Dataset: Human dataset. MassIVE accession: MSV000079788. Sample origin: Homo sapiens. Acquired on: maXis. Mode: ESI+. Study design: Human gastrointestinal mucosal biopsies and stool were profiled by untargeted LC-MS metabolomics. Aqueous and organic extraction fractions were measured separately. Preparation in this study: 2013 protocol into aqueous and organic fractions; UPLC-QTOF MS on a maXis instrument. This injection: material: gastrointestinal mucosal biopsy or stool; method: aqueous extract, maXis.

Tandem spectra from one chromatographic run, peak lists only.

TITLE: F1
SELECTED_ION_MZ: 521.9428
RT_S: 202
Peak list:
	mz[120.080]=0.41
	mz[129.102]=0.60
	mz[136.075]=1.00
	mz[147.112]=0.18
	mz[167.117]=0.25
	mz[169.133]=0.18
	mz[181.095]=0.21
	mz[186.123]=0.27
	mz[207.111]=0.17
	mz[240.133]=0.21
	mz[249.122]=0.21
	mz[257.159]=0.25
	mz[258.142]=0.49
	mz[271.138]=0.31
	mz[275.169]=0.18
	mz[315.166]=0.17
	mz[330.670]=0.18
	mz[438.232]=0.21

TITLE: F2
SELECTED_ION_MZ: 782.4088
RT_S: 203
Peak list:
	mz[110.074]=0.31
	mz[120.077]=0.27
	mz[129.102]=0.97
	mz[136.072]=0.41
	mz[167.113]=0.24
	mz[186.121]=1.00
	mz[240.133]=0.28
	mz[277.115]=0.26
	mz[287.171]=0.36
	mz[297.156]=0.52
	mz[315.165]=0.71
	mz[422.240]=0.43
	mz[462.232]=0.36
	mz[493.275]=0.28
	mz[501.274]=0.23
	mz[563.281]=0.42
	mz[565.290]=0.24
	mz[782.408]=0.60

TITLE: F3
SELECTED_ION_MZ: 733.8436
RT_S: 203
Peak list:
	mz[104.053]=0.10
	mz[110.070]=0.20
	mz[129.101]=0.22
	mz[130.050]=0.14
	mz[169.094]=0.12
	mz[217.080]=0.12
	mz[227.063]=0.23
	mz[245.075]=0.22
	mz[246.082]=0.12
	mz[252.102]=0.11
	mz[286.102]=0.13
	mz[288.118]=0.21
	mz[298.098]=0.12
	mz[316.113]=1.00
	mz[317.116]=0.14
	mz[349.206]=0.21
	mz[387.147]=0.60
	mz[718.357]=0.11

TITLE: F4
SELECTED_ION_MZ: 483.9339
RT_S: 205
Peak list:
	mz[110.070]=0.61
	mz[129.102]=0.45
	mz[143.119]=0.15
	mz[156.076]=0.73
	mz[157.094]=0.17
	mz[158.091]=0.18
	mz[171.112]=0.20
	mz[171.148]=1.00
	mz[186.087]=0.34
	mz[199.144]=0.27
	mz[209.102]=0.34
	mz[228.132]=0.45
	mz[257.123]=0.27
	mz[266.160]=0.38
	mz[319.140]=0.27
	mz[337.200]=0.15
	mz[447.232]=0.16
	mz[481.261]=0.16

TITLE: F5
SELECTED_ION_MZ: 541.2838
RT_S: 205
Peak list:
	mz[115.084]=0.51
	mz[120.078]=0.60
	mz[129.102]=1.00
	mz[136.076]=0.65
	mz[143.118]=0.69
	mz[156.077]=0.59
	mz[171.111]=0.45
	mz[185.093]=0.58
	mz[186.090]=0.45
	mz[187.068]=0.44
	mz[201.121]=0.80
	mz[213.087]=0.52
	mz[216.098]=0.55
	mz[226.153]=0.91
	mz[227.115]=0.94
	mz[258.104]=0.50
	mz[284.121]=0.59
	mz[286.138]=0.58

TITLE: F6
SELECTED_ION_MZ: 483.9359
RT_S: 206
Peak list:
	mz[110.071]=1.00
	mz[120.080]=0.37
	mz[129.102]=0.85
	mz[141.065]=0.21
	mz[143.117]=0.19
	mz[156.076]=0.83
	mz[157.095]=0.29
	mz[158.092]=0.19
	mz[171.112]=0.22
	mz[171.148]=0.90
	mz[186.087]=0.52
	mz[199.142]=0.30
	mz[209.102]=0.39
	mz[228.133]=0.47
	mz[257.122]=0.27
	mz[266.160]=0.34
	mz[283.176]=0.22
	mz[319.139]=0.37

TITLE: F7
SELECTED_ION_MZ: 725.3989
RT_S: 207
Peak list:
	mz[110.070]=0.40
	mz[120.081]=0.32
	mz[129.102]=0.78
	mz[156.077]=0.49
	mz[157.092]=0.21
	mz[171.148]=0.90
	mz[186.121]=0.64
	mz[199.143]=0.54
	mz[228.131]=0.44
	mz[260.194]=0.38
	mz[266.157]=0.48
	mz[270.180]=0.28
	mz[283.176]=0.40
	mz[327.198]=0.32
	mz[398.278]=0.20
	mz[414.268]=1.00
	mz[722.428]=0.51
	mz[723.420]=0.22

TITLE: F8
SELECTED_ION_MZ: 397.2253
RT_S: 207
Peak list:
	mz[120.080]=1.00
	mz[129.101]=0.58
	mz[130.086]=0.52
	mz[147.111]=0.80
	mz[155.118]=0.19
	mz[162.093]=0.16
	mz[171.112]=0.48
	mz[173.128]=0.26
	mz[175.109]=0.18
	mz[181.096]=0.69
	mz[199.105]=0.22
	mz[207.111]=0.83
	mz[217.132]=0.16
	mz[230.150]=0.26
	mz[248.159]=1.00
	mz[282.143]=0.55
	mz[331.199]=0.19
	mz[349.206]=0.50

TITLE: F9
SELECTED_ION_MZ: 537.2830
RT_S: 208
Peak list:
	mz[101.070]=0.29
	mz[110.070]=0.27
	mz[120.078]=0.33
	mz[129.102]=0.82
	mz[136.073]=0.27
	mz[155.081]=0.30
	mz[169.134]=0.28
	mz[186.123]=0.35
	mz[195.111]=0.33
	mz[197.127]=0.25
	mz[200.103]=1.00
	mz[201.086]=0.61
	mz[266.182]=0.33
	mz[294.177]=0.23
	mz[297.156]=0.32
	mz[325.188]=0.22
	mz[397.216]=0.23
	mz[511.287]=0.29

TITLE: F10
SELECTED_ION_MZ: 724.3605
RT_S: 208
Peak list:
	mz[110.070]=0.15
	mz[120.079]=0.38
	mz[129.102]=1.00
	mz[155.080]=0.19
	mz[169.132]=0.13
	mz[186.122]=0.41
	mz[243.166]=0.14
	mz[245.075]=0.13
	mz[260.195]=0.24
	mz[283.176]=0.93
	mz[284.176]=0.16
	mz[317.217]=0.15
	mz[327.197]=0.16
	mz[414.267]=0.54
	mz[415.274]=0.29
	mz[649.812]=0.13
	mz[721.418]=0.20
	mz[724.362]=0.69

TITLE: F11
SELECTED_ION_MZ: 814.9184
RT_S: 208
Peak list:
	mz[171.074]=0.34
	mz[173.056]=0.36
	mz[226.154]=0.91
	mz[246.180]=0.30
	mz[284.122]=0.63
	mz[286.138]=0.88
	mz[355.160]=0.52
	mz[373.168]=0.30
	mz[383.190]=0.32
	mz[456.207]=0.57
	mz[471.327]=0.42
	mz[474.214]=0.32
	mz[578.313]=0.58
	mz[578.813]=0.28
	mz[642.392]=0.37
	mz[773.427]=0.41
	mz[774.430]=0.34
	mz[814.917]=1.00

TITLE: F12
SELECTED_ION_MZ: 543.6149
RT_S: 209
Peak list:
	mz[116.070]=0.15
	mz[127.050]=0.23
	mz[129.102]=0.45
	mz[145.061]=0.12
	mz[147.112]=0.13
	mz[161.092]=0.13
	mz[173.055]=0.21
	mz[183.112]=0.12
	mz[185.091]=0.22
	mz[201.123]=0.25
	mz[213.086]=0.73
	mz[226.154]=1.00
	mz[246.180]=0.17
	mz[284.123]=0.61
	mz[286.137]=0.16
	mz[325.222]=0.14
	mz[383.190]=0.13
	mz[471.327]=0.26

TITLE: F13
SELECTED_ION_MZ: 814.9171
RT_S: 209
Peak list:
	mz[147.113]=0.46
	mz[171.075]=0.66
	mz[183.113]=0.37
	mz[201.121]=0.55
	mz[213.087]=0.50
	mz[226.154]=0.82
	mz[284.122]=0.72
	mz[286.138]=0.94
	mz[343.121]=0.36
	mz[355.162]=0.69
	mz[456.206]=0.68
	mz[471.327]=0.74
	mz[472.332]=0.45
	mz[474.214]=0.43
	mz[578.311]=0.81
	mz[642.389]=0.46
	mz[773.428]=0.54
	mz[814.917]=1.00

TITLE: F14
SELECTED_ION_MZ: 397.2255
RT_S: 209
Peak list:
	mz[110.071]=0.33
	mz[115.958]=0.38
	mz[120.080]=1.00
	mz[129.102]=0.52
	mz[130.085]=0.55
	mz[147.111]=0.75
	mz[171.111]=0.67
	mz[172.115]=0.27
	mz[173.128]=0.38
	mz[181.095]=0.92
	mz[199.106]=0.49
	mz[207.113]=0.64
	mz[223.156]=0.22
	mz[230.149]=0.29
	mz[248.160]=0.66
	mz[282.145]=0.26
	mz[349.205]=0.38
	mz[359.190]=0.23

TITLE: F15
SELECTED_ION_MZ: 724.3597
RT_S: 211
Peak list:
	mz[110.070]=0.23
	mz[120.081]=0.33
	mz[129.102]=1.00
	mz[136.074]=0.25
	mz[155.079]=0.19
	mz[186.124]=0.54
	mz[259.094]=0.20
	mz[260.196]=0.35
	mz[261.196]=0.18
	mz[277.134]=0.16
	mz[283.174]=0.91
	mz[284.181]=0.20
	mz[317.216]=0.31
	mz[358.161]=0.18
	mz[414.270]=0.50
	mz[415.278]=0.18
	mz[668.323]=0.27
	mz[724.357]=0.75

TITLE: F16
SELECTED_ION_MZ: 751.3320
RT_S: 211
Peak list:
	mz[110.070]=0.19
	mz[129.101]=0.33
	mz[139.089]=0.08
	mz[142.122]=0.08
	mz[156.011]=0.09
	mz[187.143]=1.00
	mz[188.146]=0.09
	mz[215.139]=0.24
	mz[216.103]=0.08
	mz[231.092]=0.08
	mz[233.130]=0.08
	mz[244.163]=0.16
	mz[301.184]=0.15
	mz[339.144]=0.08
	mz[412.188]=0.10
	mz[448.251]=0.10
	mz[449.255]=0.09
	mz[511.224]=0.11

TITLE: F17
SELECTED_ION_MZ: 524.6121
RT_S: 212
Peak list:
	mz[116.073]=0.09
	mz[129.103]=0.31
	mz[141.102]=0.12
	mz[143.082]=0.07
	mz[156.103]=0.09
	mz[184.097]=0.07
	mz[185.093]=0.14
	mz[189.087]=0.09
	mz[201.125]=1.00
	mz[202.126]=0.12
	mz[213.088]=0.39
	mz[226.156]=0.46
	mz[229.119]=0.10
	mz[246.182]=0.09
	mz[284.126]=0.25
	mz[298.141]=0.12
	mz[325.227]=0.07
	mz[471.332]=0.19

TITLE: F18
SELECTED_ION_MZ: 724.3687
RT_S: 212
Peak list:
	mz[110.071]=0.24
	mz[120.083]=0.22
	mz[129.103]=0.79
	mz[130.083]=0.16
	mz[155.087]=0.16
	mz[171.148]=0.15
	mz[186.124]=0.34
	mz[217.084]=0.16
	mz[219.088]=0.14
	mz[245.078]=0.16
	mz[260.200]=0.30
	mz[283.177]=1.00
	mz[414.273]=0.69
	mz[415.277]=0.15
	mz[593.820]=0.15
	mz[600.278]=0.15
	mz[649.818]=0.14
	mz[724.373]=0.58

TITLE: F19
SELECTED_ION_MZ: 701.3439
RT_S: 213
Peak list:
	mz[102.059]=0.32
	mz[127.050]=0.36
	mz[127.086]=0.31
	mz[129.105]=1.00
	mz[155.082]=0.33
	mz[171.077]=0.59
	mz[173.131]=0.39
	mz[201.126]=0.57
	mz[213.087]=0.41
	mz[229.116]=0.37
	mz[244.169]=0.42
	mz[285.023]=0.46
	mz[286.138]=0.52
	mz[341.182]=0.45
	mz[383.194]=0.35
	mz[415.229]=0.34
	mz[464.727]=0.43
	mz[486.226]=0.31

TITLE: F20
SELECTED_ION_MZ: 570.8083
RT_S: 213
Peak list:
	mz[92.049]=0.03
	mz[108.045]=0.14
	mz[129.103]=0.10
	mz[130.017]=0.02
	mz[156.013]=1.00
	mz[157.014]=0.08
	mz[158.008]=0.06
	mz[213.089]=0.03
	mz[285.023]=0.70
	mz[286.025]=0.09
	mz[287.020]=0.30
	mz[288.021]=0.04
	mz[289.014]=0.02

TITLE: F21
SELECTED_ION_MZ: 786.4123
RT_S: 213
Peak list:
	mz[129.103]=0.15
	mz[156.010]=0.13
	mz[171.077]=0.20
	mz[201.125]=1.00
	mz[213.088]=0.21
	mz[226.154]=0.33
	mz[229.119]=0.48
	mz[284.126]=0.18
	mz[285.021]=0.22
	mz[298.141]=0.46
	mz[316.150]=0.26
	mz[399.189]=0.31
	mz[471.332]=0.18
	mz[578.316]=0.26
	mz[578.816]=0.18
	mz[591.354]=0.17
	mz[773.444]=0.19
	mz[786.414]=0.31

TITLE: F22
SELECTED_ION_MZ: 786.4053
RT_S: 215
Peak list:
	mz[129.101]=1.00
	mz[183.148]=0.22
	mz[184.104]=0.14
	mz[185.089]=0.14
	mz[201.087]=0.14
	mz[201.120]=0.46
	mz[213.089]=0.17
	mz[216.132]=0.16
	mz[226.116]=0.34
	mz[229.118]=0.23
	mz[240.133]=0.38
	mz[241.077]=0.13
	mz[244.128]=0.12
	mz[258.144]=0.14
	mz[285.015]=0.21
	mz[298.136]=0.18
	mz[313.182]=0.24
	mz[686.344]=0.14

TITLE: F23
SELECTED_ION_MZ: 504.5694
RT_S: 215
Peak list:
	mz[102.051]=0.35
	mz[114.050]=0.19
	mz[129.098]=1.00
	mz[136.073]=0.25
	mz[147.108]=0.15
	mz[171.069]=0.23
	mz[181.054]=0.16
	mz[199.065]=0.15
	mz[213.081]=0.14
	mz[219.072]=0.58
	mz[230.141]=0.21
	mz[233.087]=0.15
	mz[242.181]=0.17
	mz[245.068]=0.27
	mz[247.068]=0.15
	mz[250.110]=0.16
	mz[310.166]=0.24
	mz[424.203]=0.15

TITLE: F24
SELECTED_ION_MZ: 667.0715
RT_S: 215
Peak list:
	mz[129.097]=1.00
	mz[143.113]=0.35
	mz[144.060]=0.19
	mz[159.071]=0.22
	mz[187.066]=0.29
	mz[189.081]=0.42
	mz[213.079]=0.17
	mz[215.096]=0.17
	mz[217.074]=0.23
	mz[226.111]=0.20
	mz[227.059]=0.84
	mz[240.127]=0.23
	mz[245.069]=0.48
	mz[258.100]=0.28
	mz[286.094]=0.25
	mz[288.110]=0.28
	mz[316.103]=0.66
	mz[387.138]=0.33

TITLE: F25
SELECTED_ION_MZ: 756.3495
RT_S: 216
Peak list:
	mz[101.069]=0.13
	mz[102.052]=0.17
	mz[129.098]=1.00
	mz[136.070]=0.16
	mz[139.080]=0.12
	mz[156.005]=0.14
	mz[226.111]=0.14
	mz[231.088]=0.15
	mz[243.089]=0.22
	mz[244.156]=0.22
	mz[245.069]=0.20
	mz[285.012]=0.14
	mz[341.209]=0.12
	mz[355.145]=0.17
	mz[358.110]=0.20
	mz[424.202]=0.13
	mz[552.294]=0.15
	mz[756.342]=0.24

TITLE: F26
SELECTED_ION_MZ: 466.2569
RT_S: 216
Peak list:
	mz[115.080]=0.26
	mz[120.077]=0.48
	mz[129.098]=1.00
	mz[147.107]=0.19
	mz[155.076]=0.21
	mz[200.095]=0.20
	mz[201.080]=0.24
	mz[201.116]=0.55
	mz[223.147]=0.19
	mz[226.111]=0.38
	mz[226.148]=0.56
	mz[229.112]=0.28
	mz[235.099]=0.43
	mz[251.140]=0.20
	mz[283.168]=0.32
	mz[298.129]=0.23
	mz[315.156]=0.58
	mz[341.172]=0.20

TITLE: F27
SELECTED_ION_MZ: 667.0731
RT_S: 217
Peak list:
	mz[129.098]=1.00
	mz[143.114]=0.28
	mz[144.060]=0.17
	mz[159.071]=0.24
	mz[187.065]=0.30
	mz[189.081]=0.33
	mz[199.065]=0.17
	mz[213.079]=0.17
	mz[215.096]=0.21
	mz[217.075]=0.27
	mz[227.059]=0.99
	mz[240.127]=0.23
	mz[245.069]=0.43
	mz[258.101]=0.19
	mz[286.094]=0.23
	mz[288.109]=0.20
	mz[316.105]=0.77
	mz[387.139]=0.27

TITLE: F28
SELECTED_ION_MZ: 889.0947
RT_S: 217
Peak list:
	mz[129.097]=0.09
	mz[143.112]=0.07
	mz[159.071]=0.06
	mz[187.064]=0.07
	mz[227.058]=0.31
	mz[228.063]=0.05
	mz[245.070]=0.24
	mz[247.120]=0.06
	mz[258.100]=0.07
	mz[286.092]=0.10
	mz[288.110]=0.20
	mz[289.114]=0.06
	mz[316.105]=1.00
	mz[317.108]=0.09
	mz[387.138]=0.62
	mz[388.142]=0.14
	mz[486.204]=0.09
	mz[889.095]=0.05

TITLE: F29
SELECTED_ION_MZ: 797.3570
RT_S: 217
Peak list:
	mz[129.098]=0.24
	mz[131.114]=0.31
	mz[155.077]=0.12
	mz[175.112]=0.12
	mz[183.143]=0.16
	mz[200.099]=0.10
	mz[208.091]=0.16
	mz[214.149]=0.10
	mz[225.116]=0.25
	mz[226.118]=0.10
	mz[242.141]=1.00
	mz[243.147]=0.12
	mz[303.167]=0.19
	mz[313.176]=0.28
	mz[339.192]=0.16
	mz[431.129]=0.11
	mz[631.296]=0.16
	mz[632.297]=0.11

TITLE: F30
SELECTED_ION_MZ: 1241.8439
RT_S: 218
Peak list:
	mz[129.099]=0.80
	mz[156.010]=0.23
	mz[200.095]=0.23
	mz[214.084]=0.26
	mz[226.113]=0.36
	mz[227.114]=0.23
	mz[244.123]=0.63
	mz[355.151]=0.25
	mz[491.201]=0.20
	mz[585.226]=0.26
	mz[748.320]=0.23
	mz[1169.295]=0.29
	mz[1204.072]=0.21
	mz[1212.661]=0.22
	mz[1232.817]=0.33
	mz[1237.578]=0.30
	mz[1238.445]=0.22
	mz[1241.839]=1.00
